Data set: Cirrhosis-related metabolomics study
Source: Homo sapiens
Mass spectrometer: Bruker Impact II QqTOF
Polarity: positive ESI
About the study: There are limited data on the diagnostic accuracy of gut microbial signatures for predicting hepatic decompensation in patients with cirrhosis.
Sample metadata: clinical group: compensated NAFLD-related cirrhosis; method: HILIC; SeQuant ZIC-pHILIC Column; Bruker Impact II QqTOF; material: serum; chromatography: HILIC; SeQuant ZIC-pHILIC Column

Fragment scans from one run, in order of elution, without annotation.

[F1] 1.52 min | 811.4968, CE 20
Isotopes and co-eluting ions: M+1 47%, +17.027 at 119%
155.0153 ... 53
265.2603 ... 13
393.2473 ... 100
394.2495 ... 32
417.2485 ... 11
419.2635 ... 48
420.2640 ... 11
421.2788 ... 63
422.2829 ... 9
811.4952 ... 17

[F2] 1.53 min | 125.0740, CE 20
125.0749 ... 100

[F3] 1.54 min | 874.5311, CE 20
441.2466 ... 29
458.2728 ... 69
459.2783 ... 18
465.2515 ... 20
482.2745 ... 100
483.2770 ... 37
484.2887 ... 18

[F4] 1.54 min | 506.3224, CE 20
86.0632 ... 44
114.0705 ... 100

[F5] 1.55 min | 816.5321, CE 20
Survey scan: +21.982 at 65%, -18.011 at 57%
155.0154 ... 51
393.2458 ... 100
394.2492 ... 41
410.2716 ... 17
421.2766 ... 54
422.2820 ... 29
814.5132 ... 23

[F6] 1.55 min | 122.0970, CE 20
122.1001 ... 100

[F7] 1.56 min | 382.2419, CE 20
155.0155 ... 100
365.2181 ... 100

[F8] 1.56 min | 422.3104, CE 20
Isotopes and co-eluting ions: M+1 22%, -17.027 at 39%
71.0889 ... 7
83.0888 ... 10
97.1043 ... 12
98.9878 ... 19
111.1206 ... 8
155.0153 ... 100
171.1410 ... 8
251.2816 ... 6
405.2862 ... 16
407.2642 ... 13

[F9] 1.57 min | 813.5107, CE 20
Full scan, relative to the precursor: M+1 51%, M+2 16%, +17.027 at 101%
155.0149 ... 54
265.2584 ... 12
393.2473 ... 100
394.2503 ... 23
419.2655 ... 39
420.2669 ... 12
421.2782 ... 59
422.2801 ... 15
811.4933 ... 14
813.5172 ... 26

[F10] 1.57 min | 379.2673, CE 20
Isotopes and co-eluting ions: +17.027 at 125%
98.9872 ... 45
155.0151 ... 85
365.2166 ... 100

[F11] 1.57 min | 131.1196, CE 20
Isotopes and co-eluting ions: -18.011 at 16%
86.1001 ... 100

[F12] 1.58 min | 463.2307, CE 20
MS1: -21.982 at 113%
155.0149 ... 100

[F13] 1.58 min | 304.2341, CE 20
113.0639 ... 100

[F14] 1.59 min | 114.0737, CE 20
70.0678 ... 100

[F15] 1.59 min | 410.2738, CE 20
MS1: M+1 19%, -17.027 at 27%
71.0885 ... 16
83.0890 ... 6
85.1049 ... 10
95.0890 ... 15
98.9878 ... 12
109.1052 ... 9
155.0151 ... 100
239.2422 ... 13
393.2476 ... 88
394.2503 ... 16

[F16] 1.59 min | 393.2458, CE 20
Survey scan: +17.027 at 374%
71.0888 ... 18
85.1042 ... 11
95.0899 ... 11
98.9879 ... 23
155.0152 ... 100
239.2426 ... 10
379.2667 ... 19
393.2474 ... 12

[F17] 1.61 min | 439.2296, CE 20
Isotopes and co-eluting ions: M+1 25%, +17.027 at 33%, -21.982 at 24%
71.0889 ... 11
83.0888 ... 9
95.0890 ... 12
98.9878 ... 12
155.0149 ... 100
285.2260 ... 8
420.2672 ... 12
421.2785 ... 74
422.2834 ... 20
439.2319 ... 10

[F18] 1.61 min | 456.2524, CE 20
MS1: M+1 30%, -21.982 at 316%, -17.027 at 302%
98.9883 ... 41
121.1053 ... 46
155.0159 ... 95
269.2303 ... 41
287.2429 ... 83
441.2477 ... 100

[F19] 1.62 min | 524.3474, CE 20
86.0633 ... 100

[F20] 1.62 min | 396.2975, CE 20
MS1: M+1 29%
98.9886 ... 26
155.0151 ... 100
379.2668 ... 45

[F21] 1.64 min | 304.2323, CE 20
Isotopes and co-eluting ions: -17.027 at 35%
113.0639 ... 97
287.2028 ... 100

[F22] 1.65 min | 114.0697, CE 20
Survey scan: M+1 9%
114.0700 ... 100

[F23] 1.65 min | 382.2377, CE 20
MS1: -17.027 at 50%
155.0155 ... 100
365.2150 ... 96

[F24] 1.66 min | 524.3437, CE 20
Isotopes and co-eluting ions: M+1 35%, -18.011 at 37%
86.0633 ... 100
132.1061 ... 6
287.2063 ... 6
341.3103 ... 6
463.2394 ... 9

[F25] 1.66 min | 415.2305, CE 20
119.0895 ... 100
261.2291 ... 90
415.2314 ... 77

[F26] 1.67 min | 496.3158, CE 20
86.0636 ... 100

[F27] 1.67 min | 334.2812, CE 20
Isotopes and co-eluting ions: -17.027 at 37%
255.2152 ... 66
281.2313 ... 100

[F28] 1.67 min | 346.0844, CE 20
266.1210 ... 100
346.0802 ... 55

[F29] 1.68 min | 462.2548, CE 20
155.0153 ... 100

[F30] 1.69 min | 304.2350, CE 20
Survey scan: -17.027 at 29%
113.0638 ... 86
287.2074 ... 100

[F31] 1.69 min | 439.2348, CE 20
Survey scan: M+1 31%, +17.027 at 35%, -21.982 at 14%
71.0886 ... 13
98.9880 ... 13
109.1051 ... 12
155.0152 ... 100
267.2749 ... 12
285.2309 ... 12
420.2688 ... 17
421.2788 ... 92
422.2809 ... 20
439.2312 ... 15

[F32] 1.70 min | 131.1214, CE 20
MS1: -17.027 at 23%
86.1001 ... 100

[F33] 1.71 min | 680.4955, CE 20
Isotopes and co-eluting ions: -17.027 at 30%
250.9924 ... 8
607.4036 ... 21
608.3993 ... 10
663.4639 ... 100
664.4648 ... 40
665.4730 ... 14

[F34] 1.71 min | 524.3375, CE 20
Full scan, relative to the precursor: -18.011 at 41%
72.0472 ... 9
86.0632 ... 100
287.2080 ... 8
341.3106 ... 6
463.2407 ... 21

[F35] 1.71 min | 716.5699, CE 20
518.5024 ... 49
536.5121 ... 69
698.5689 ... 100
699.5697 ... 68

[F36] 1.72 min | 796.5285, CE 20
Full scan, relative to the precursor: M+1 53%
536.5200 ... 43
696.5466 ... 32
698.5622 ... 100
699.5688 ... 48
716.5712 ... 36

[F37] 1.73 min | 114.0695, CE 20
114.0695 ... 100

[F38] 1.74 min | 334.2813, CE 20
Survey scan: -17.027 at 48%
255.2171 ... 100
281.2319 ... 84

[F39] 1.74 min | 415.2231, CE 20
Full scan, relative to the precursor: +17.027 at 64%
119.0901 ... 100

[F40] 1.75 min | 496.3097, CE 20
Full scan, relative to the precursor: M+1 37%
86.0632 ... 100

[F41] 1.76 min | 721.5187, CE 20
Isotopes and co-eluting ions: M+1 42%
369.3566 ... 16
607.4017 ... 12
608.4041 ... 7
663.4653 ... 100
664.4667 ... 45
665.4758 ... 10
721.5159 ... 43

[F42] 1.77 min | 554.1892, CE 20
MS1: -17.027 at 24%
223.0699 ... 47
224.0688 ... 10
297.0899 ... 12
299.0683 ... 13
355.0776 ... 55
356.0786 ... 19
357.0741 ... 12
371.1090 ... 100
372.1100 ... 35
373.1063 ... 25

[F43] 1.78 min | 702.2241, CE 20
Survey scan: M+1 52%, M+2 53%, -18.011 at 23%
223.0689 ... 23
297.0901 ... 21
355.0786 ... 39
369.3611 ... 28
371.1084 ... 100
372.1058 ... 34
429.0967 ... 31
445.1302 ... 37
446.1273 ... 22
702.2273 ... 25

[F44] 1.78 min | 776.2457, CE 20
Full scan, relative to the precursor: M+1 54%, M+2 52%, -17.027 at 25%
114.0703 ... 72
223.0692 ... 27
297.0887 ... 25
355.0747 ... 30
371.1080 ... 100
372.1073 ... 34
373.1039 ... 22
429.0966 ... 27
445.1261 ... 44
776.2442 ... 40

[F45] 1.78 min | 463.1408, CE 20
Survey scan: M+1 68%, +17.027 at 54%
223.0693 ... 100
297.0877 ... 85
299.0683 ... 79

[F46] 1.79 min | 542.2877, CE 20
101.0998 ... 100
462.3294 ... 93
523.4496 ... 94

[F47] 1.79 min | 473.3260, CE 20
361.2009 ... 69
417.2649 ... 63
457.2921 ... 34
473.3231 ... 100

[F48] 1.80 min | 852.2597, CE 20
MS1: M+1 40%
355.0771 ... 39
371.1085 ... 100
372.1099 ... 32
373.1046 ... 22
429.0962 ... 25
445.1266 ... 50
446.1306 ... 19
850.2612 ... 31
850.6217 ... 26
852.2617 ... 26

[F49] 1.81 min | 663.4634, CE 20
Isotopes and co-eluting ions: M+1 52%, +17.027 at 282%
369.3590 ... 6
495.2779 ... 5
551.3380 ... 19
552.3427 ... 7
607.4019 ... 36
608.4048 ... 18
609.4067 ... 4
660.4884 ... 3
660.9861 ... 6
663.4638 ... 100

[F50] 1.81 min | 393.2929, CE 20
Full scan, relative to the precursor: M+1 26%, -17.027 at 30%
376.2672 ... 100
377.2701 ... 23
378.2755 ... 3

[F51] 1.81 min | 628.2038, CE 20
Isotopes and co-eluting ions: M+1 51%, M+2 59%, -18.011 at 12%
223.0688 ... 38
297.0900 ... 16
299.0683 ... 14
355.0768 ... 54
356.0783 ... 16
371.1078 ... 100
372.1074 ... 35
373.1077 ... 18
429.0975 ... 12
445.1262 ... 23

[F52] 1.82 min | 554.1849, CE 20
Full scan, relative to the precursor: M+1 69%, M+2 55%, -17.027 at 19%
89.0631 ... 13
223.0695 ... 57
224.0703 ... 12
297.0891 ... 15
299.0674 ... 13
355.0759 ... 54
356.0768 ... 17
371.1077 ... 100
372.1081 ... 32
373.1065 ... 18

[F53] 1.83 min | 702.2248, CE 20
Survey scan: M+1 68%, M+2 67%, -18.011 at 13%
89.0634 ... 24
159.1421 ... 18
223.0699 ... 24
297.0879 ... 27
355.0758 ... 54
371.1077 ... 100
372.1080 ... 36
429.0973 ... 29
445.1285 ... 53
702.2272 ... 40

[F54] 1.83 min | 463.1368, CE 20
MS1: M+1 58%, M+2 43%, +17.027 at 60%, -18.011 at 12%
89.0632 ... 45
101.1003 ... 18
103.0788 ... 35
133.0901 ... 34
223.0691 ... 100
281.0587 ... 30
297.0891 ... 48
299.0682 ... 52
355.0789 ... 27
454.8320 ... 19

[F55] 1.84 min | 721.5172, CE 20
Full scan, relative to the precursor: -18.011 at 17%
89.0628 ... 33
101.0991 ... 21
663.4644 ... 100
664.4661 ... 42
684.4496 ... 23
718.4849 ... 21
718.5356 ... 25
719.0278 ... 24
719.5127 ... 70
721.5200 ... 62

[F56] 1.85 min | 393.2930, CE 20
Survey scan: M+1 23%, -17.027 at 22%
376.2666 ... 100
377.2700 ... 27

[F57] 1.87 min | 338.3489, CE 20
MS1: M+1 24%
69.0731 ... 22
71.0889 ... 10
81.0728 ... 9
83.0888 ... 20
95.0893 ... 11
97.1047 ... 23
100.0794 ... 9
111.1208 ... 10
321.3221 ... 18
338.3483 ... 100

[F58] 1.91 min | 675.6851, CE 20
89.0630 ... 6
101.0995 ... 4
133.0903 ... 5
145.1263 ... 5
159.1424 ... 4
321.3211 ... 7
338.3480 ... 100
339.3516 ... 24
663.4622 ... 7
675.6850 ... 9

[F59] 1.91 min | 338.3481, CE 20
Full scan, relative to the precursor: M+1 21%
69.0727 ... 29
71.0886 ... 15
83.0888 ... 27
95.0890 ... 18
97.1045 ... 29
100.0797 ... 12
111.1209 ... 14
135.1218 ... 11
321.3219 ... 16
338.3477 ... 100

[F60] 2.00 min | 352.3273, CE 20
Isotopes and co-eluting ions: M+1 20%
67.0571 ... 45
69.0726 ... 32
81.0731 ... 58
83.0887 ... 34
95.0888 ... 71
97.1046 ... 32
109.1046 ... 38
335.3007 ... 100
338.3479 ... 37
352.3278 ... 83
